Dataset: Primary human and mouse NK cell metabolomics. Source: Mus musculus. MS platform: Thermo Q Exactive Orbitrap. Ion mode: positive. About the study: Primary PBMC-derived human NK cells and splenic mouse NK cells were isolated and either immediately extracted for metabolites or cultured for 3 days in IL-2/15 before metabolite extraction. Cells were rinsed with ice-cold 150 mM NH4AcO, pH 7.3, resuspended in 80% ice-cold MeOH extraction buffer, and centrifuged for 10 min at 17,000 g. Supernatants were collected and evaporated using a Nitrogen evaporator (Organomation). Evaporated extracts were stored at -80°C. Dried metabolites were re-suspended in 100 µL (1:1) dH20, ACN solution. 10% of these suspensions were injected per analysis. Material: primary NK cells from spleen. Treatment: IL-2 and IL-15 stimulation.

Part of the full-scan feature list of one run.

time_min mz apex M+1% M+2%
3.34 239.175 2.2e4 - -
3.37 83.061 1.7e5 - -
3.37 152.071 4.4e4 10 -
3.42 79.022 1.4e5 - -
3.42 170.081 4.5e4 11 -
3.45 171.149 7.4e5 10 -
3.45 113.108 5.2e4 - -
3.45 99.056 2.5e4 - -
3.61 139.050 4.4e4 - -
3.76 114.092 5.0e4 - -
3.79 88.076 6.9e4 - -
3.79 228.232 2.1e4 23 -
3.83 113.108 4.9e4 - -
3.83 81.045 4.9e4 - -
3.83 84.081 3.4e4 - -
3.99 113.108 5.4e4 - -
4.02 122.097 3.1e5 - -
4.10 171.113 2.1e5 - -
4.14 88.076 5.7e4 - -
4.14 123.100 3.2e4 - -
4.14 82.053 2.9e4 - -
4.25 171.113 2.1e5 - -
4.29 210.134 1.7e5 7 -
4.33 114.066 4.2e4 - -
4.37 188.201 3.6e4 11 -
4.48 220.118 2.6e4 - -
4.52 82.053 3.0e4 - -
4.56 83.061 1.7e5 - -
4.56 166.086 9.7e4 9 -
4.56 112.087 8.5e4 - -
4.60 88.076 8.5e4 - -
4.64 84.081 3.5e4 - -
4.64 285.217 2.3e4 - -
4.72 171.113 2.3e5 - -
4.72 79.022 1.6e5 - -
4.72 117.139 3.1e4 - -
4.72 255.206 2.5e4 14 -
4.79 83.061 1.8e5 - -
4.79 132.102 1.1e5 - -
4.79 81.045 4.3e4 - -
